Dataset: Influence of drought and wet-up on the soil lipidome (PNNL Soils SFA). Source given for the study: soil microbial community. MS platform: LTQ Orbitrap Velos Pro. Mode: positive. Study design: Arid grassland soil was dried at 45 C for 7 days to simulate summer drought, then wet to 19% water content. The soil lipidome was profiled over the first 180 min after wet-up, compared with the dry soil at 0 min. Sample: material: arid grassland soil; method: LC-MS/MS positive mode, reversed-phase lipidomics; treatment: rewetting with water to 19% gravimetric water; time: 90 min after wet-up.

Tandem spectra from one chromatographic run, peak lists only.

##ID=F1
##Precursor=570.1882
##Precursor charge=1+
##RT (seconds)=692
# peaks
	521.0916=100
	373.0990=29
	552.6104=16
	371.1036=12
	372.1601=7
	551.5239=6
	501.4311=3
	357.1511=2
	325.1842=2
END

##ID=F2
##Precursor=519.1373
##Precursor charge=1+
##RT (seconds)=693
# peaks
	281.0504=100
	299.0606=39
	149.0444=35
	415.0363=29
	147.0655=27
	326.9654=26
	344.9747=18
	341.0194=13
	221.0839=12
	419.2328=6
	163.0603=5
	463.2564=4
	359.0378=4
	295.7381=4
	223.0606=3
	163.9491=3
	240.9990=3
	298.8812=3
END

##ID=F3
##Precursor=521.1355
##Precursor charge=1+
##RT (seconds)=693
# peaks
	505.1216=100
	453.2396=59
	503.4321=38
	283.0022=32
	504.4706=30
	281.0057=25
	282.0473=10
	385.2017=6
	301.0504=6
	298.9023=6
	417.1300=4
	397.3065=4
	485.4879=4
	465.2696=3
	341.2833=3
	297.1069=2
	487.3653=2
	228.2613=2
END

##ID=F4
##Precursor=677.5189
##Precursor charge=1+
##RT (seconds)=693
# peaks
	578.4193=100
	564.4230=90
	231.1266=19
	659.5349=16
	546.4035=15
	560.4293=15
	447.3603=13
	344.2227=13
	649.4894=7
	245.1190=5
	227.1143=5
	358.2372=5
	433.3490=3
	465.4741=3
	619.3885=3
	658.6991=2
	199.1436=2
END

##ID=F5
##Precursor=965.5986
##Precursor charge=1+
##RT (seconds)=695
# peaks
	894.6544=100
	514.3180=59
	947.6392=52
	937.6702=50
	513.3040=39
	515.3183=34
	893.9161=28
	763.5439=27
	876.6405=26
	781.6154=20
	615.4682=16
	616.4673=16
	762.5273=15
	425.2683=11
	875.7720=10
	311.1256=10
	424.2825=10
	633.4653=10
END

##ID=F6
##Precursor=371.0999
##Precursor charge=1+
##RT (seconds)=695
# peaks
	266.9983=100
	285.0088=77
	355.0692=43
	281.0502=15
	325.3275=8
	315.1581=8
	149.0442=6
	299.0612=6
	247.0960=4
	339.0361=4
	353.2546=3
	259.0953=3
	268.9789=2
	353.1770=2
END

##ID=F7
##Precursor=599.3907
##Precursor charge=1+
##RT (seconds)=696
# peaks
	531.3527=100
	581.4470=94
	387.2066=81
	315.1193=70
	455.2698=51
	275.1137=45
	331.1339=40
	391.1552=37
	399.1880=36
	371.1992=32
	475.1848=29
	463.1631=26
	359.2253=23
	580.4948=19
	523.4254=14
	530.6395=14
	563.4625=14
	297.0871=13
END

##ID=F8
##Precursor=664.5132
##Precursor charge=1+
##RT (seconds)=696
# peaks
	646.5723=100
	608.4577=98
	607.5115=20
	645.6026=15
	647.5098=14
	552.4209=12
	551.4440=10
	565.4693=10
	596.4226=10
	628.5980=10
	629.6082=6
	410.4622=6
	606.5070=6
	346.2977=5
	632.5958=4
	357.3742=4
	358.3500=4
	618.5871=4
END

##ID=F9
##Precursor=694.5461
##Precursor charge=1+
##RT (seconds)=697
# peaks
	676.4949=100
	694.5531=47
	677.4487=15
	658.5308=13
	636.3925=11
	626.3499=8
	532.4615=5
	548.4062=4
	659.4942=4
	666.5714=4
	662.4474=4
	514.4998=4
	638.3927=4
	650.4441=3
	635.4619=3
	631.5532=2
	649.5068=2
	640.5490=2
END

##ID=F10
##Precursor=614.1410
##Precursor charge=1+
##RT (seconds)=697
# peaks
	579.0804=100
	596.4982=59
	597.1669=44
	595.4995=28
	505.0131=6
	586.4426=4
	405.4001=4
	451.4515=4
	568.4341=3
	430.9263=3
	577.5469=3
	334.3187=3
END

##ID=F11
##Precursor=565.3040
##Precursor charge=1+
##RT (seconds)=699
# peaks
	533.2908=100
	497.3896=14
	547.4020=10
	546.4436=3
	441.2903=2
END

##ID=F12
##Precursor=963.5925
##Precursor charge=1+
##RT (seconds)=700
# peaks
	892.5893=100
	513.3038=96
	935.6797=46
	945.6510=38
	761.5566=31
	614.4328=29
	779.6174=25
	874.7346=22
	424.2279=16
	632.4417=16
	311.1254=13
	451.3849=10
	283.0851=7
	469.3877=5
	495.2794=4
	816.5427=4
	874.1080=3
	834.7262=3
END

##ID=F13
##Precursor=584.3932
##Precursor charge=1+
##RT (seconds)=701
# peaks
	567.3618=100
	566.5052=97
	499.3453=91
	411.2430=57
	565.5151=41
	461.3509=39
	479.3166=33
	393.2375=30
	516.3562=23
	498.6848=23
	549.4028=20
	379.2209=15
	515.4357=11
	481.3691=11
	417.3488=11
	548.4839=11
	497.8542=10
	243.2238=10
END

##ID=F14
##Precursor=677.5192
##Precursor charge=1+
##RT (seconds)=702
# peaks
	564.4407=100
	578.4144=54
	231.0754=17
	546.4240=16
	344.2305=13
	447.3343=12
	563.8087=9
	659.5131=7
	560.5002=7
	649.4786=6
	465.3451=3
	213.0485=2
END

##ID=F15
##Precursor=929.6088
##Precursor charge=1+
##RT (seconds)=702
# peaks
	858.6413=100
	479.2971=78
	901.6553=46
	911.6364=39
	745.5299=29
	727.5394=28
	840.6329=25
	614.4329=20
	632.4210=18
	390.2640=12
	858.0056=9
	277.1623=8
	451.3711=8
	816.5499=7
	249.1417=6
	469.3870=5
	461.3047=4
	653.5342=3
END

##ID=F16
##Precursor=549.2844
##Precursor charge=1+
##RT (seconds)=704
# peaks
	481.2973=100
	549.2906=71
	480.3183=29
	531.4072=28
	425.2440=10
	530.3743=9
	479.3365=9
	465.3836=4
	413.2702=4
	424.2581=4
	345.1794=4
	493.3510=3
	505.2782=3
	463.3413=3
	341.1231=3
	461.2523=3
	423.3405=2
	464.3899=2
END

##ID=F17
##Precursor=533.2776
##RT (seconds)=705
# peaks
	465.3164=100
	515.3638=48
	409.1938=19
	463.3503=9
	397.3256=7
	514.4310=7
	399.2762=7
	275.0863=6
	477.3333=6
	497.3377=5
	177.0845=5
	447.3698=5
	343.1804=5
	283.2041=4
	411.2643=4
	331.1108=4
	277.1225=3
	407.3470=3
END

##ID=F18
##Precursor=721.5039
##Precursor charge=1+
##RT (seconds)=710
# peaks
	703.5718=100
	653.3685=39
	702.8435=32
	619.4286=17
	685.5590=16
	581.3297=12
	665.3240=12
	637.4164=7
	663.5452=6
	652.4868=6
	597.2704=6
	661.5148=5
	585.3930=5
	704.5577=5
	635.4592=4
	513.3798=4
	427.3162=4
	569.3723=3
END

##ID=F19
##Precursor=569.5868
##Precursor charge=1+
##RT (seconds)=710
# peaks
	285.2794=100
	551.4295=85
	284.2881=55
	286.2459=55
	501.3618=42
	569.5808=25
	513.3373=11
	483.3068=10
	500.7161=9
	445.2667=8
	533.4476=8
	552.4948=7
	365.2449=7
	537.4706=6
	499.3243=5
	481.4139=5
	520.1069=4
	541.4378=4
END

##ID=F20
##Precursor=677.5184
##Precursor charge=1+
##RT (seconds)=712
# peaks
	564.3731=100
	578.4524=19
	546.3980=19
	659.5385=16
	231.1082=16
	344.2423=12
	447.3475=12
	677.5098=6
	649.5139=4
	560.4909=3
	658.7878=3
	213.0816=3
	465.3364=2
END

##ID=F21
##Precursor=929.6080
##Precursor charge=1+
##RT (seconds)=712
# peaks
	858.5654=100
	479.2944=70
	911.6984=48
	901.7151=39
	727.4723=27
	745.5414=24
	840.5800=22
	614.4435=17
	632.3715=14
	390.1980=11
	451.3512=9
	277.0654=8
	816.5063=6
	227.1492=6
	893.8034=5
	249.1032=5
	861.4874=5
	910.9922=4
END

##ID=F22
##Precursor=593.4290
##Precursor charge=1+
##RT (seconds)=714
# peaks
	535.3973=100
	575.4780=13
	534.5989=10
	574.5610=4
	467.3447=3
	310.3477=3
	536.0143=2
	525.3154=2
END

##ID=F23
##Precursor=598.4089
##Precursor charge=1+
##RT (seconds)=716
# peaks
	513.2250=100
	581.3623=74
	580.5129=52
	411.1855=34
	461.2918=25
	393.2009=19
	579.5698=14
	479.2934=13
	563.4341=7
	443.2778=6
	435.2992=5
	562.3792=5
	514.2244=5
	417.2655=5
	495.2755=4
	447.3409=4
	530.3376=4
	537.4811=3
END

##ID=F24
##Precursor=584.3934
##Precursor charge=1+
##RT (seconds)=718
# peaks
	567.3789=100
	499.1876=79
	566.5476=65
	461.2946=46
	393.1971=31
	565.4714=31
	411.1933=29
	479.2235=27
	379.1437=15
	516.3883=12
	443.3331=11
	523.3719=11
	435.3589=10
	417.3456=9
	549.3782=9
	380.2585=7
	548.4681=7
	481.3350=6
END

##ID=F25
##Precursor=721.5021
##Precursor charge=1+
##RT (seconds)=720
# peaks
	703.5203=100
	653.3639=22
	702.5785=13
	685.6552=13
	619.3168=10
	665.2891=8
	581.2890=7
	637.3618=5
	704.4968=5
	597.3011=4
	663.4693=3
	585.3180=3
	675.7309=3
	693.6698=2
	513.3145=2
	677.6492=2
	667.5573=2
	569.3311=2
END

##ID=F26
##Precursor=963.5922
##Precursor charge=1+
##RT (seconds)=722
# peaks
	513.2795=100
	892.5422=77
	935.6083=56
	761.5295=29
	779.3889=28
	874.6179=27
	945.6317=27
	614.4109=25
	424.1737=21
	632.4134=21
	311.1170=16
	451.3756=11
	283.0663=10
	495.2513=7
	469.3541=7
	816.5392=4
	918.4673=4
	800.6025=3
END

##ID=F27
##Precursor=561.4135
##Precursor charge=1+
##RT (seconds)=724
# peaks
	177.0102=100
	543.3112=23
	144.9792=11
	493.3482=3
	561.4210=2
	194.9802=2
END

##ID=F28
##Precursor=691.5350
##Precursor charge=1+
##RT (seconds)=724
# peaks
	578.3984=100
	560.4380=14
	245.1365=12
	358.2775=7
	447.3723=7
	673.5828=4
	663.5236=4
	227.1432=2
	550.5292=2
	465.3651=2
END

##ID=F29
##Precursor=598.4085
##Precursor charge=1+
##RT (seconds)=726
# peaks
	513.3129=100
	580.5484=67
	581.3754=55
	411.1492=30
	393.1842=14
	461.2817=11
	479.1992=11
	512.4131=9
	579.5972=8
	447.2660=6
	562.5839=6
	495.3406=6
	563.5176=5
	537.2477=5
	530.3378=4
	191.1422=3
	417.3358=3
	435.4126=3
END

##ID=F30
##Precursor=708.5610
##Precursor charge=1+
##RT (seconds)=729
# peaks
	690.4929=100
	691.5125=19
	640.4029=12
	672.6602=12
	663.4926=12
	652.4986=6
	528.4150=5
	650.3215=5
	346.1466=5
	546.3000=5
	673.6302=4
	639.3754=4
	510.4587=3
	620.5484=3
	606.5100=3
	662.6777=2
	664.6176=2
	568.2507=2
END

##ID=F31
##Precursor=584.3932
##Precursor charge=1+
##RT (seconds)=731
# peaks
	567.4153=100
	499.3547=65
	566.5735=43
	411.2868=37
	461.2978=35
	479.3221=24
	393.2359=24
	549.4172=12
	565.4719=12
	498.5876=12
	443.3609=11
	481.3699=10
	343.2245=10
	417.3705=9
	435.3983=8
	523.3850=7
	516.3472=6
	332.2472=6
END

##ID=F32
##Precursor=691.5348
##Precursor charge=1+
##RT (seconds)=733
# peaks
	578.5286=100
	560.4744=16
	245.1458=15
	358.2613=11
	577.8353=11
	447.3448=10
	673.6047=6
	663.5630=4
	227.1495=3
	550.4359=2
	465.3923=2
END

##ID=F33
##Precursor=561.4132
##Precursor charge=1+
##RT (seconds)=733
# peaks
	176.9711=100
	543.4194=30
	144.9385=11
	493.3417=7
	517.4092=4
	542.6472=4
	499.4731=3
	525.4041=3
END

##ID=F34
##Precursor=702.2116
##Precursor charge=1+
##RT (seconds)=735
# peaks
	683.5894=100
	666.8716=76
	684.5753=75
	665.5817=49
	445.0906=48
	429.0461=32
	371.0368=29
	355.0131=13
	222.9557=10
	297.0929=10
	280.9287=5
	519.0602=5
	685.3953=5
	651.1395=3
	314.8664=3
	673.7157=3
	634.4669=3
	633.4277=2
END

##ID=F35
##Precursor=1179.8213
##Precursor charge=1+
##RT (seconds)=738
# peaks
	1161.7950=100
	1136.0376=18
	1147.9965=16
	1121.9722=15
	1111.9423=13
	901.6051=12
	1111.0225=12
	1143.8318=12
	640.6096=12
	1162.8857=10
	660.5866=10
	1117.9253=10
	839.4171=8
	661.5304=8
	1015.0519=8
	1123.8048=7
	911.6766=7
	997.7001=7
END

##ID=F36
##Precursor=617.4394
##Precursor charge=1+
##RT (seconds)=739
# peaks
	176.9774=100
	599.4581=21
	144.9470=12
	251.0044=6
	543.3849=4
	549.3580=4
	598.6497=3
	423.3505=2
	581.4487=2
END

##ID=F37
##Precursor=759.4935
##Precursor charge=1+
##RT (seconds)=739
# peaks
	485.2961=100
	741.6013=33
	257.1754=25
	553.2990=20
	349.2499=16
	701.6443=15
	740.7883=10
	567.3234=6
	723.6305=6
	623.5253=5
	683.6506=5
	275.2001=5
	691.5021=4
	210.9338=4
	703.4624=4
	665.6394=3
	487.2807=3
	201.1304=2
END

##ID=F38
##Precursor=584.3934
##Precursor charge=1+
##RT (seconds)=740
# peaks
	566.5212=100
	567.4057=83
	499.3450=40
	565.5082=40
	516.3614=30
	461.3307=24
	411.2674=23
	393.2428=19
	498.5053=16
	479.3441=16
	332.2292=15
	549.4399=11
	548.5188=9
	343.2246=9
	515.3565=9
	502.4770=9
	481.4188=8
	417.4277=7
END

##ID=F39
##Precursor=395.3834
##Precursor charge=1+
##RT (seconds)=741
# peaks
	377.3837=100
	311.2483=20
	297.2247=12
	255.2032=12
	241.1543=11
	269.2193=10
	359.3708=9
	339.3603=9
	325.3029=9
	283.1995=8
	227.1829=7
	145.1688=5
	213.1331=5
	247.2521=5
	159.1498=5
	133.0639=4
	173.1504=4
	185.1771=4
END

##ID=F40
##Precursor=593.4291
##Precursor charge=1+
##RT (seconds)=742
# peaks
	535.3264=100
	575.4785=62
	574.6080=11
	525.3273=7
	557.3750=6
	551.3953=3
	533.4425=3
	576.4462=3
	467.4077=3
	537.2828=2
END

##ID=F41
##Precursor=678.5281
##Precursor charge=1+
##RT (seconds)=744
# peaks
	660.6301=100
	661.4887=29
	659.8333=18
	579.4572=11
	642.6181=9
	371.4178=8
	565.5015=7
	372.3429=7
	650.6077=4
	578.4934=4
	646.6650=4
	620.4261=4
	424.4290=4
	643.5305=3
	610.3964=3
END

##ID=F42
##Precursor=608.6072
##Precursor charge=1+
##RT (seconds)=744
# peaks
	282.2617=100
	590.5334=71
	327.3337=12
	589.7029=10
	354.2569=7
	572.5391=6
	591.4243=6
	353.2537=4
	240.2364=4
	283.2351=3
	550.4372=3
	198.2012=3
	336.2979=3
	352.2649=2
END

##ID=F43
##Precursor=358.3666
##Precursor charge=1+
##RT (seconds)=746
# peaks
	340.3284=100
	341.2624=45
	227.2447=30
	236.0857=15
	326.3804=12
	235.1033=12
	237.1031=9
	238.1917=9
	339.1076=8
	262.0966=7
	302.3190=7
	317.2221=6
	218.9836=6
	316.2257=5
	225.1273=5
	221.0619=5
	330.1810=5
	218.0889=5
END

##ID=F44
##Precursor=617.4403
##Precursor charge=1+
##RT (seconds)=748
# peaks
	176.9893=100
	599.4470=39
	144.9504=13
	549.3140=10
	251.0218=6
	581.4375=5
	543.4236=4
	493.3534=3
	600.5140=3
	531.2180=3
	481.3327=2
	423.3277=2
END

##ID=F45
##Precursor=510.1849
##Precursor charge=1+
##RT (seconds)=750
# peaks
	461.1135=100
	236.9866=14
	238.9925=12
	460.3409=7
	237.9965=6
	461.7866=4
	492.3644=3
	313.0412=2
END

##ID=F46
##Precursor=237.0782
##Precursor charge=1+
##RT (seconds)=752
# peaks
	219.1654=100
	181.0695=20
	201.1153=18
	153.0564=15
	195.0846=10
	177.0870=6
	135.0167=4
	149.1386=3
END

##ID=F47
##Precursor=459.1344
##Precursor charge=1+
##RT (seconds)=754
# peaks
	237.0785=100
	163.0601=19
	221.0838=12
	355.0691=10
	281.0502=6
	266.9984=3
	149.0445=3
	299.0609=3
	285.0085=3
END

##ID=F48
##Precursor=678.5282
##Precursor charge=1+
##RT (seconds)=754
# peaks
	566.4845=100
	661.6309=40
	660.7550=15
	548.5258=12
	245.1563=9
	435.4922=7
	358.2988=7
	662.5432=6
	643.7122=4
	651.5903=4
	619.5843=3
	633.6094=3
	227.1544=2
	623.3508=2
	580.6429=2
	453.3743=2
END

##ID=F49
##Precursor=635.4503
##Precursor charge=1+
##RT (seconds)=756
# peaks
	617.4878=100
	567.4627=37
	618.3882=19
	599.5154=12
	511.3816=10
	579.3815=8
	533.4229=6
	549.3604=6
	499.3332=5
	565.5276=5
	577.4339=4
	431.2587=4
	509.3993=4
	547.3698=3
	551.4138=3
	566.5462=3
	495.4152=3
	589.4556=3
END

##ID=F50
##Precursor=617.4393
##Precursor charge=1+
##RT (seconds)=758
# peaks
	177.0210=100
	145.0030=13
	251.0352=9
	599.4789=5
	543.4179=3
	423.4305=2
END

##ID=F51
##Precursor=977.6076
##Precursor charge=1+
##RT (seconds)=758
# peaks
	906.6381=100
	513.2948=100
	959.7233=53
	949.6578=50
	775.4942=34
	888.5956=28
	793.4763=28
	582.3533=28
	628.4280=26
	424.1785=20
	646.4252=17
	311.0698=15
	465.3533=12
	905.9713=10
	892.5140=9
	283.1078=9
	958.9440=7
	495.3659=7
END

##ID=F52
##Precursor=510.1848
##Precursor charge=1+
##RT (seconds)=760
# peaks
	461.1219=100
	239.0077=14
	237.0663=12
	460.1616=5
	238.0556=5
	492.4142=3
	313.0978=2
END

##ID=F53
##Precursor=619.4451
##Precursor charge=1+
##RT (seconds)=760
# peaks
	177.0540=100
	178.0574=63
	619.4456=48
	179.0594=20
	145.0280=7
	146.0314=4
	195.0645=3
END

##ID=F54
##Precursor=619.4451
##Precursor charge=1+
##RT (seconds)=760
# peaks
	176.9798=100
	177.9822=63
	601.4666=46
	178.9833=21
	251.0256=14
	144.9312=14
	252.0243=13
	146.0036=10
	545.4053=8
	551.3359=5
	253.0114=5
	495.2320=4
	343.1886=4
	563.3555=4
	583.5630=3
	424.3760=3
	425.3520=3
	443.4039=3
END

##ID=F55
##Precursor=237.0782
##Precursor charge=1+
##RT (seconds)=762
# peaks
	219.0431=100
	195.0644=25
	217.9453=15
	191.1116=6
	99.0627=6
	181.1888=5
	219.8410=5
	167.1285=5
	217.0758=4
	201.1702=4
	149.1249=4
	179.0606=4
	153.1811=3
	81.0282=3
	177.2117=3
	207.0927=3
	145.0614=3
	111.0675=3
END

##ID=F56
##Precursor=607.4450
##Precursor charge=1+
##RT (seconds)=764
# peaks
	550.4186=100
	590.4935=25
	549.5269=15
	589.6609=4
	591.5098=3
	482.3857=2
	551.0571=2
END

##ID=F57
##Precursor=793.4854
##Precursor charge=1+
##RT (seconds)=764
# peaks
	775.6179=100
	617.5402=83
	176.9757=71
	311.0333=27
	353.0723=12
	757.6325=11
	669.6048=10
	719.5299=10
	599.5005=8
	733.5326=7
	659.5643=7
	725.4584=6
	776.4686=5
	427.1329=5
	735.6048=5
	349.2139=4
	737.5768=4
	701.5658=4
END

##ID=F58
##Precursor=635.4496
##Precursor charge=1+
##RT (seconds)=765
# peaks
	617.5206=100
	567.4557=23
	618.5589=19
	599.4914=11
	511.4488=6
	549.5344=5
	579.5096=4
	566.5647=4
	423.4359=4
	577.6113=3
	603.5425=3
	589.6511=3
	533.4896=3
	565.3441=3
	547.4098=3
	499.4632=3
	443.4984=3
	495.5176=3
END

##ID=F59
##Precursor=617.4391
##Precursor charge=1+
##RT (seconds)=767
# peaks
	176.9729=100
	144.9791=14
	251.0448=9
	599.4898=8
	543.4836=4
	423.3924=3
END

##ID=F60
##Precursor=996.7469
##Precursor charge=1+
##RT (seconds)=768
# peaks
	978.7432=100
	979.7591=30
	978.0621=29
	960.7923=21
	938.6678=10
	964.5992=10
	961.6893=9
	928.6820=8
	952.7115=8
	718.4559=6
	943.0569=6
	719.3694=5
	936.6786=5
	933.8127=5
	951.6254=4
	927.5821=4
	926.6219=4
	932.5292=4
END

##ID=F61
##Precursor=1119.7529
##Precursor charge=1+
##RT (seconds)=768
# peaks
	571.3717=100
	1101.8069=24
	572.0017=5
	1083.9458=3
	1087.8416=2
	503.3036=2
END

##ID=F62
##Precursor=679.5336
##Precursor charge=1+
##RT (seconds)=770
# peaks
	566.4675=100
	661.5636=17
	548.4728=14
	245.1437=11
	358.3113=8
	435.3764=8
	565.5140=5
	660.6005=5
	651.5109=4
	538.5079=3
	227.1578=3
	567.1123=3
	662.5168=2
END

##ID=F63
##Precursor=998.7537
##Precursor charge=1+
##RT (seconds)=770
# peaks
	980.7299=100
	979.8430=31
	981.7164=20
	962.7031=18
	966.6685=13
	930.5333=11
	720.2841=7
	954.8366=5
	952.6724=5
	940.5831=5
	719.4129=5
	970.6396=5
	961.8210=5
	967.6354=5
	929.5088=5
	926.9046=5
	681.6416=5
	900.7810=5
END

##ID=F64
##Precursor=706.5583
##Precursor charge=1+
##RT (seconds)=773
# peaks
	688.6046=100
	687.6104=62
	670.5885=9
	689.5797=8
	593.5822=6
	592.5453=6
	669.5859=6
	671.6043=6
	427.4124=5
END

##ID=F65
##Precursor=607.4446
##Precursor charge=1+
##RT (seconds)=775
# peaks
	549.4240=100
	589.5206=17
	548.7745=10
	588.4957=3
END

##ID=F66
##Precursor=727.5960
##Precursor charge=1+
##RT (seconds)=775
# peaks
	646.5319=100
	709.5807=58
	708.6464=19
	678.5627=18
	606.4855=18
	250.2009=14
	628.5520=12
	691.5829=10
	710.5347=8
	498.3578=8
	252.0912=6
	430.3329=4
	695.5778=4
	564.3972=4
	372.4321=4
	524.5262=4
	296.1693=4
	470.3992=4
END

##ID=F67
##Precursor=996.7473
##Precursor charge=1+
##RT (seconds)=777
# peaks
	978.6204=100
	996.7493=40
	979.6920=25
	960.7777=16
	961.8216=9
	965.7274=9
	964.6791=9
	928.5784=7
	936.8437=4
	718.2299=4
	933.5232=4
	943.6866=3
	952.5623=3
	717.3672=3
	908.7091=3
	804.8398=3
	631.5918=2
	587.4055=2
END

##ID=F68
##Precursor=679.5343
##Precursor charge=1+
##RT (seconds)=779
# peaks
	566.4139=100
	245.1334=15
	548.4604=12
	661.5869=9
	358.2638=8
	435.3588=8
	651.6323=3
	227.1273=3
END

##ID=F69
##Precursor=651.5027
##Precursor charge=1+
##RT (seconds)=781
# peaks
	538.4396=100
	449.3655=26
	520.4360=14
	633.4717=13
	316.1771=9
	537.7811=8
	203.0369=8
	583.3754=5
	623.4769=4
	421.4107=2
END

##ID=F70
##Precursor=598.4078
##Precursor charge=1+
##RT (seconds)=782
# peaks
	580.5845=100
	581.4539=38
	513.2847=35
	579.6536=24
	332.2138=21
	516.5063=10
	461.3432=9
	393.2511=9
	411.3448=8
	562.5727=8
	479.3017=6
	563.4725=6
	537.4886=4
	530.4224=4
	552.5891=4
	443.3299=3
	435.3319=3
	495.3563=3
END

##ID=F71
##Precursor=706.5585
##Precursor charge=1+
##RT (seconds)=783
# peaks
	688.6052=100
	593.5003=69
	687.6428=34
	592.4773=29
	689.5990=15
	670.6066=13
	671.5731=9
	575.4901=9
	574.4089=7
	638.5302=7
	452.4488=7
	245.1047=6
	678.6511=6
	526.5341=4
	462.3267=4
	358.3170=4
END

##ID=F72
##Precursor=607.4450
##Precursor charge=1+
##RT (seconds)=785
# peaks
	549.3802=100
	589.5005=42
	588.4711=12
	590.4344=5
	481.4564=5
	516.3377=4
	551.3738=4
	561.4868=4
	571.5792=4
	560.4391=4
	478.2996=3
	539.4868=3
	572.5403=2
	534.4660=2
END

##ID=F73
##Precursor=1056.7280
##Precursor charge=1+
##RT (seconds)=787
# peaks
	661.3875=100
	643.3967=35
	1038.7084=32
	592.4112=5
	625.3358=4
	891.7455=3
	675.4973=3
	1039.6238=2
	679.4829=2
	873.6938=2
END

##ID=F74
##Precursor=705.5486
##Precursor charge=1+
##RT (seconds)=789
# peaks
	592.4584=100
	687.5901=23
	574.4988=15
	245.1497=13
	461.4405=9
	358.2872=8
	686.6113=6
	677.6404=4
	564.5921=3
	669.5857=3
	593.0924=3
	227.1649=3
	479.4469=2
END
